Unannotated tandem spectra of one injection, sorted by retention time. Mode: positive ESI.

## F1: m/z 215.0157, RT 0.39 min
++++ (over 50%): 215.018
+++ (15 to 50%): 127.037
++ (4 to 15%): 169.013 193.008 180.027 154.049 96.920 125.030 154.085 128.987

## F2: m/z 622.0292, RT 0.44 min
++++ (over 50%): 622.028
++ (4 to 15%): 540.003 393.969 289.941 154.969 475.991
+ (up to 4%): 269.939 248.913 125.990 167.939

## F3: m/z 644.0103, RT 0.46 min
++++ (over 50%): 644.015
+++ (15 to 50%): 204.059
++ (4 to 15%): 221.122 440.145 338.843 375.936 217.995 403.876 317.150 518.966

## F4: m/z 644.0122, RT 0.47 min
++++ (over 50%): 644.012
+++ (15 to 50%): 165.056 487.058 428.946 164.938
++ (4 to 15%): 204.061 328.971 363.917 220.029 464.081

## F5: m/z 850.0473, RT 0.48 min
++++ (over 50%): 808.002
+++ (15 to 50%): 245.941
++ (4 to 15%): 850.050 319.933 808.994 449.988 523.957 192.048 230.932 432.950

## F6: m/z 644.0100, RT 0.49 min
++++ (over 50%): 644.006
++ (4 to 15%): 341.965 226.875 349.775 552.046 575.063 164.028 337.106 272.992 350.119

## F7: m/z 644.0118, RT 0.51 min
++++ (over 50%): 644.010
+++ (15 to 50%): 176.064 226.047
++ (4 to 15%): 512.189 525.077 223.026 357.986 392.077 462.061 156.891

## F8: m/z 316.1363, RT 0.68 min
++++ (over 50%): 316.138
+++ (15 to 50%): 196.097 95.089
++ (4 to 15%): 141.096 166.086 253.954 242.884 211.051 209.031 265.080

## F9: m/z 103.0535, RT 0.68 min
++++ (over 50%): 103.054
++ (4 to 15%): 88.022

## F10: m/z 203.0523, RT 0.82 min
++++ (over 50%): 159.969 203.054 141.959
+++ (15 to 50%): 136.952 97.966 118.942 84.959 178.973 163.029 179.000

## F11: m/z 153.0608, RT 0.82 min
++++ (over 50%): 125.056 136.047 106.991 139.035 110.032 126.060 93.036 111.035 107.084 109.100

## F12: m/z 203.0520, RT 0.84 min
++++ (over 50%): 159.970
+++ (15 to 50%): 203.052 118.940 136.954 141.959 145.065 143.962
++ (4 to 15%): 84.959 160.991 178.994

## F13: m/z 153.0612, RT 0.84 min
++++ (over 50%): 153.065
++ (4 to 15%): 116.977 106.991 110.061 135.004 137.088 130.052 134.960 134.057

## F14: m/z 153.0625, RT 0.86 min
++++ (over 50%): 153.061
++ (4 to 15%): 93.072 107.083 117.934 134.939 111.046 113.964 125.059 124.877

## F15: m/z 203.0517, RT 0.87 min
++++ (over 50%): 203.053 141.957 159.968 118.944
+++ (15 to 50%): 84.957 178.986 143.997 142.978 97.968 145.017

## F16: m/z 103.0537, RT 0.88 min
++++ (over 50%): 103.053
++ (4 to 15%): 88.995

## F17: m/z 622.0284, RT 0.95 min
++++ (over 50%): 622.028
++ (4 to 15%): 540.007
+ (up to 4%): 477.990 414.950 274.915 393.971 526.958 246.916 247.929 329.961

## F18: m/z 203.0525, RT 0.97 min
++++ (over 50%): 141.959 159.967 203.051 118.941
+++ (15 to 50%): 136.953 176.988 97.969 179.003 84.958 113.964

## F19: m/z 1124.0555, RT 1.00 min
++++ (over 50%): 203.053 943.994
++ (4 to 15%): 207.066 209.085 922.003 945.008 939.339 803.875 415.989 297.047

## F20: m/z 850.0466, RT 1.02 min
++++ (over 50%): 807.994
+++ (15 to 50%): 675.983 850.048
++ (4 to 15%): 809.007 563.974 232.921 695.453 212.913 515.990 807.890

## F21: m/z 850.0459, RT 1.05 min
++++ (over 50%): 808.001
+++ (15 to 50%): 850.043
++ (4 to 15%): 234.963 808.988 810.002 311.961 243.939 317.939 330.250 298.002

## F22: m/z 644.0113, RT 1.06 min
++++ (over 50%): 644.017
+++ (15 to 50%): 338.970 326.384 391.087 438.988
++ (4 to 15%): 642.497 593.778 326.813 481.117 318.002

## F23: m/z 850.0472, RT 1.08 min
++++ (over 50%): 807.998
+++ (15 to 50%): 809.000 850.044 245.938 319.933
++ (4 to 15%): 229.908 675.986 398.784 479.015 685.789

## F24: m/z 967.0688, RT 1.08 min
++++ (over 50%): 922.010
+++ (15 to 50%): 923.016 677.954 453.946
++ (4 to 15%): 395.456 574.093 924.076 342.936 714.930 766.713

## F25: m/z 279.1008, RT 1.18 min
++++ (over 50%): 150.058 279.103 104.051
+++ (15 to 50%): 133.031 205.017 130.047 176.990 149.020 134.034 146.997

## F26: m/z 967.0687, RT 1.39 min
++++ (over 50%): 922.006
++ (4 to 15%): 334.859 513.891 735.009 804.090 646.105 432.040 725.007 224.979 790.009

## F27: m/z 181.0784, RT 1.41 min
++++ (over 50%): 141.958 159.969 181.076
+++ (15 to 50%): 113.962 97.968 162.091
++ (4 to 15%): 138.061 158.967 163.064 117.957

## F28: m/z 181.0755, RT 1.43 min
++++ (over 50%): 159.969 141.956 181.075
+++ (15 to 50%): 88.932 90.946 95.971
++ (4 to 15%): 177.982 123.043 138.066 139.961

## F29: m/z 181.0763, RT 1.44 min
++++ (over 50%): 159.966 141.960
+++ (15 to 50%): 113.962 177.979 123.041 136.073
++ (4 to 15%): 131.968 157.181 161.976 114.932

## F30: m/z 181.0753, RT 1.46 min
++++ (over 50%): 159.969 181.073 141.960
+++ (15 to 50%): 97.968 75.018
++ (4 to 15%): 76.970 163.063 138.064 166.005 131.980

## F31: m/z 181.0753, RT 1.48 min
++++ (over 50%): 181.073 141.957 159.969
+++ (15 to 50%): 138.067 113.962 157.966 162.057 137.084 123.040 177.971

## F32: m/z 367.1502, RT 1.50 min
++++ (over 50%): 349.143 367.151 188.075
+++ (15 to 50%): 350.144 303.131 202.087 229.098 351.144 142.062 168.089

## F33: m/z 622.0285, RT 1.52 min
++++ (over 50%): 622.025
++ (4 to 15%): 245.936 227.924 539.990 455.986 351.961 274.932 485.194 415.971 205.102

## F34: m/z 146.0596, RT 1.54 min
++++ (over 50%): 146.061
+++ (15 to 50%): 118.066
++ (4 to 15%): 101.066
+ (up to 4%): 102.969 91.058 84.963 122.021 109.020 119.070 127.113

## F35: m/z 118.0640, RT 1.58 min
++++ (over 50%): 118.065
++ (4 to 15%): 88.930 91.055
+ (up to 4%): 115.053 76.929

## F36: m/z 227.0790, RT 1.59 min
++++ (over 50%): 227.076
++ (4 to 15%): 162.908 85.028 209.982 144.967 96.005 186.963 195.019 197.066 91.056

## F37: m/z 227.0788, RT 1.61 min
++++ (over 50%): 84.960 125.994 163.025 209.155 96.005 184.077 155.122 171.058 183.117 185.006

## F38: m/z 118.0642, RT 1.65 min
++++ (over 50%): 118.064
+ (up to 4%): 91.053 116.038 107.020 89.033 98.986 90.045 111.855 115.051

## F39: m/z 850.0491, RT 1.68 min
++++ (over 50%): 807.995
++ (4 to 15%): 850.041 299.922 675.991 319.929 173.992 390.443 468.947 523.944 387.103

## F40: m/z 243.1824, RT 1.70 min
++++ (over 50%): 243.182 102.090
+++ (15 to 50%): 202.107 219.018 232.054 125.061 113.964 203.057 103.037 196.040

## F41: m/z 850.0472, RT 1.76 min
++++ (over 50%): 808.007
+++ (15 to 50%): 850.057 808.989 319.934 227.924 318.060 583.968
++ (4 to 15%): 464.095 513.966 284.941

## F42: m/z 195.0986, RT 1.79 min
++++ (over 50%): 195.101
++ (4 to 15%): 135.044 125.963 149.990 152.068 133.101 172.093 172.978 151.044 113.943

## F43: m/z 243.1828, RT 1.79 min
++++ (over 50%): 243.181
+++ (15 to 50%): 85.026 159.965 123.114 141.956 182.057 202.987 194.945 238.035
++ (4 to 15%): 227.070

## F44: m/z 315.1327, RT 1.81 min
++++ (over 50%): 315.137
+++ (15 to 50%): 252.097 217.126 298.105 212.098
++ (4 to 15%): 256.100 85.029 268.098 216.124 257.246

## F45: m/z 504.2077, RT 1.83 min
++++ (over 50%): 504.210 384.166
+++ (15 to 50%): 152.081 385.174 236.108 468.188 264.099 110.072 486.199 395.941

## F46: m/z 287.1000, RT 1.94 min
++++ (over 50%): 287.104
++ (4 to 15%): 176.028 140.080 228.876 285.168 170.985 253.039 275.152 157.014 113.060

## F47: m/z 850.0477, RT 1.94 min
++++ (over 50%): 808.004
++ (4 to 15%): 808.999 850.036 675.976 175.988 704.552 817.702 225.930 245.938 132.990

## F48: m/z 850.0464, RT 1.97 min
++++ (over 50%): 808.002
+++ (15 to 50%): 850.059 808.993
++ (4 to 15%): 287.099 489.773 344.938 431.938 175.987 685.055 341.996

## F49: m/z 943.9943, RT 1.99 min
++++ (over 50%): 943.991
++ (4 to 15%): 104.107 365.050 870.118 309.080 466.124 729.305 242.117 890.755 181.086

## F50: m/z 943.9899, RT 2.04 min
++++ (over 50%): 943.989
+++ (15 to 50%): 232.983 507.507
++ (4 to 15%): 395.115 289.004 195.081 922.966 297.919 376.862 122.061

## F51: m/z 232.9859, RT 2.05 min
++++ (over 50%): 232.988
++ (4 to 15%): 84.957 148.962 153.031 181.036 188.990 115.050 150.947 228.958 125.908

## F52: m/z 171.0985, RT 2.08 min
++++ (over 50%): 171.098
+++ (15 to 50%): 132.002 153.091
++ (4 to 15%): 115.073 121.036 130.006 154.096 152.069 138.055 162.016

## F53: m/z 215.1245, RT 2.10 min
++++ (over 50%): 215.124
++ (4 to 15%): 190.968 94.064 106.028 176.018 131.927 135.913 149.001 133.927
+ (up to 4%): 168.079

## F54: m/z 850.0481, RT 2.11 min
++++ (over 50%): 808.000
+++ (15 to 50%): 232.988 809.016 850.046
++ (4 to 15%): 675.978 216.951 532.624 147.082 250.033 543.972

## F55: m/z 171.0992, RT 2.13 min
++++ (over 50%): 171.099
+++ (15 to 50%): 130.008
++ (4 to 15%): 149.942 169.062 112.087 115.006 119.018 131.997 147.977 152.115

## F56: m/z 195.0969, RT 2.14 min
++++ (over 50%): 195.097
++ (4 to 15%): 144.093 192.061 138.068 149.085 193.051 117.033 153.948 152.954 113.964

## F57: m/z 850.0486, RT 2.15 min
++++ (over 50%): 808.006
+++ (15 to 50%): 850.038
++ (4 to 15%): 463.104 168.973 526.948 779.370 797.393 672.901 676.983 170.938

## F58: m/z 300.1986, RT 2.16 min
++++ (over 50%): 300.201 193.138
+++ (15 to 50%): 216.123 245.156
++ (4 to 15%): 123.114 277.003 123.079 143.094 259.061 185.039

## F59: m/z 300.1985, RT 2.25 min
++++ (over 50%): 300.199 193.139 202.106
+++ (15 to 50%): 123.116 216.124
++ (4 to 15%): 102.090 145.049 159.067 194.140 234.177

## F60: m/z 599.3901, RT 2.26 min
++++ (over 50%): 599.392
+++ (15 to 50%): 102.090 202.108 334.106 380.979 474.043 570.265
++ (4 to 15%): 216.035 385.268 323.046

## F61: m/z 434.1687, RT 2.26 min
++++ (over 50%): 415.247 432.277 204.019 434.170
+++ (15 to 50%): 133.086 416.259 86.099 279.093 379.039 300.868

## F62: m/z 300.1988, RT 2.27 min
++++ (over 50%): 300.199 193.138
+++ (15 to 50%): 123.117 216.120
++ (4 to 15%): 102.090 202.108 145.047
+ (up to 4%): 159.077 99.044 123.090

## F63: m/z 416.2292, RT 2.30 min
++++ (over 50%): 416.227 202.111
+++ (15 to 50%): 145.048 216.124 123.115 133.087 232.093 89.061 177.107 132.099

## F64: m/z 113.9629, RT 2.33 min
++++ (over 50%): 113.963
++ (4 to 15%): 109.009

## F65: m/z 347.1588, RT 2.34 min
++++ (over 50%): 347.162
+++ (15 to 50%): 227.117 315.133 273.124 138.055 288.139 316.132 96.041 260.122 76.021

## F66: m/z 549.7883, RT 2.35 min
++++ (over 50%): 549.789
+++ (15 to 50%): 526.997 110.070
++ (4 to 15%): 507.491 498.491 116.071 526.495 175.985 433.944 404.916

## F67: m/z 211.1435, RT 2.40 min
++++ (over 50%): 211.145
+++ (15 to 50%): 186.963
++ (4 to 15%): 134.954 125.986 131.975 177.090 86.094 158.969 116.965 124.047

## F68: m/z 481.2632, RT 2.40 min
++++ (over 50%): 481.266
+++ (15 to 50%): 301.117
++ (4 to 15%): 194.971 354.884 436.149 133.012 243.090 429.456 453.156 284.172

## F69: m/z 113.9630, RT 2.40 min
++++ (over 50%): 113.963
++ (4 to 15%): 99.014 108.012

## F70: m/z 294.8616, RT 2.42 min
++++ (over 50%): 123.117 202.108 294.861 216.120
+++ (15 to 50%): 81.068 102.090 203.109 99.043 289.035 94.067

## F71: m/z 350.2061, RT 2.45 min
++++ (over 50%): 350.202 250.153
+++ (15 to 50%): 143.095 202.105 125.024 304.944 298.016 95.048 145.051 151.098

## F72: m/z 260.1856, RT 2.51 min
++++ (over 50%): 260.187 85.027
+++ (15 to 50%): 131.074 86.034 202.117 212.979 146.973 177.028 182.971
++ (4 to 15%): 142.976

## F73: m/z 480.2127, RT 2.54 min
++++ (over 50%): 480.215 285.125
+++ (15 to 50%): 329.164 194.081 225.101 166.085 286.130 267.109 357.159 239.123

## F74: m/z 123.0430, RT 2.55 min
++++ (over 50%): 123.043
+++ (15 to 50%): 79.052 113.961
++ (4 to 15%): 104.009 81.031 78.042 104.115

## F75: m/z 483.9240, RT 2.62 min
++++ (over 50%): 132.100 86.096
+++ (15 to 50%): 159.094 160.093
++ (4 to 15%): 130.067 245.188 334.197 390.225 257.142 296.153

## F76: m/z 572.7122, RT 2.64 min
++++ (over 50%): 569.315 570.319
+++ (15 to 50%): 197.126 173.129 488.516 510.270 228.133 509.266
++ (4 to 15%): 292.681 169.136

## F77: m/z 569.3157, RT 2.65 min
++++ (over 50%): 569.317
+++ (15 to 50%): 127.084
++ (4 to 15%): 293.678 143.081 467.530 506.263 201.122 167.084 456.247 208.104

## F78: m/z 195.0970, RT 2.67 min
++++ (over 50%): 135.044 138.065
+++ (15 to 50%): 195.096 136.048 154.118 178.117 130.981 150.992 153.088 135.932

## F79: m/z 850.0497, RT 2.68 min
++++ (over 50%): 807.997
+++ (15 to 50%): 850.053 675.980
++ (4 to 15%): 237.946 212.914 299.928 252.143 733.355 809.006 250.882

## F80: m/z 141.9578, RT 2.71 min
++++ (over 50%): 85.028
+++ (15 to 50%): 132.057
++ (4 to 15%): 81.015 97.970 110.033 112.959 95.086 100.938 84.963 123.081

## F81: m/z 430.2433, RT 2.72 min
++++ (over 50%): 430.244
+++ (15 to 50%): 216.122
++ (4 to 15%): 159.063 217.124 123.114 242.138
+ (up to 4%): 102.093 115.038 218.129 338.756

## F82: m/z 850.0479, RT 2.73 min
++++ (over 50%): 807.998
+++ (15 to 50%): 809.005 850.040
++ (4 to 15%): 132.985 696.015 309.178 395.239 212.910 310.992 448.464

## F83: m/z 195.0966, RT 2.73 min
++++ (over 50%): 195.095 148.073
+++ (15 to 50%): 135.039 149.039 113.961 149.080 152.969 176.071
++ (4 to 15%): 172.906 89.058

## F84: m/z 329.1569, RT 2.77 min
++++ (over 50%): 329.159
+++ (15 to 50%): 327.147 181.081 255.117 249.068 138.069 267.120 234.155 227.968 300.156

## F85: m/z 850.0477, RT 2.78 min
++++ (over 50%): 807.999
+++ (15 to 50%): 850.046 808.993
++ (4 to 15%): 299.923 273.893 827.101 186.920 460.856 184.963 245.936

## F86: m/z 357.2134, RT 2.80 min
++++ (over 50%): 250.154 357.212
+++ (15 to 50%): 143.094 202.106 159.068 123.118 342.147
++ (4 to 15%): 236.098 81.068 99.044

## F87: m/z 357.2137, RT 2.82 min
++++ (over 50%): 357.216 250.153
+++ (15 to 50%): 216.124 123.115
++ (4 to 15%): 143.097 202.109 159.066 115.037 251.155 217.128

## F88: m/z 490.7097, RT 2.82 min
++++ (over 50%): 490.710
+++ (15 to 50%): 434.170 110.072
++ (4 to 15%): 313.151 389.254 419.166 136.991 313.091 318.065 448.087

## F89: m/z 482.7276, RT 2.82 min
++++ (over 50%): 482.733
+++ (15 to 50%): 159.095 110.072 86.096
++ (4 to 15%): 132.099 302.947 153.010 324.181 446.247 308.111

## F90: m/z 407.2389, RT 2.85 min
++++ (over 50%): 287.197 128.108
+++ (15 to 50%): 407.237 245.186 323.197
++ (4 to 15%): 230.132 129.110 288.199 127.035 387.183

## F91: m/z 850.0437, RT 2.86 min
++++ (over 50%): 808.006
+++ (15 to 50%): 850.037 809.015 655.981 300.010 563.961
++ (4 to 15%): 675.977 635.964 348.972 456.960

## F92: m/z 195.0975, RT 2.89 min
++++ (over 50%): 195.096
+++ (15 to 50%): 135.043 179.176 139.105 163.108 149.132
++ (4 to 15%): 131.975 170.974 117.055 149.077

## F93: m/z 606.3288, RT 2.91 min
++++ (over 50%): 606.329
+++ (15 to 50%): 532.784 407.247
++ (4 to 15%): 159.091 531.770 242.199 379.247 390.238 210.155 245.191

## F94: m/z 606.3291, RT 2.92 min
++++ (over 50%): 606.331
+++ (15 to 50%): 475.734 540.787
++ (4 to 15%): 407.246 545.853 461.912 578.090 282.948 517.787 563.431

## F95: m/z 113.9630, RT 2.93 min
++++ (over 50%): 113.963
++ (4 to 15%): 79.018

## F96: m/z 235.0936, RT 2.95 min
++++ (over 50%): 235.095
+++ (15 to 50%): 101.064 170.942 228.940
++ (4 to 15%): 146.992 105.064 193.007 113.963 162.058 145.058

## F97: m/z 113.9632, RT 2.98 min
++++ (over 50%): 113.962
++ (4 to 15%): 114.090 113.020 113.062

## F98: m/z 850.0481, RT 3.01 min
++++ (over 50%): 808.000
+++ (15 to 50%): 850.051 809.013
++ (4 to 15%): 563.974 792.610 173.992 172.910 682.995 171.010 807.880

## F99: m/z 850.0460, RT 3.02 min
++++ (over 50%): 808.000
+++ (15 to 50%): 850.044 248.907 809.010 245.934 371.951 463.177 543.978 807.947
++ (4 to 15%): 733.438

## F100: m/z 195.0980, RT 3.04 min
++++ (over 50%): 195.096
+++ (15 to 50%): 137.095 160.071 123.040 176.983 135.041 83.060 108.962 180.916 113.962

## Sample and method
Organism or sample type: Homo sapiens
Mass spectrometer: maXis 4G
Preparation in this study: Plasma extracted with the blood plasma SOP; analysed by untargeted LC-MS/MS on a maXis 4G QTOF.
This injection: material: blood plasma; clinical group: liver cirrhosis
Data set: Nobel twin study blood plasma
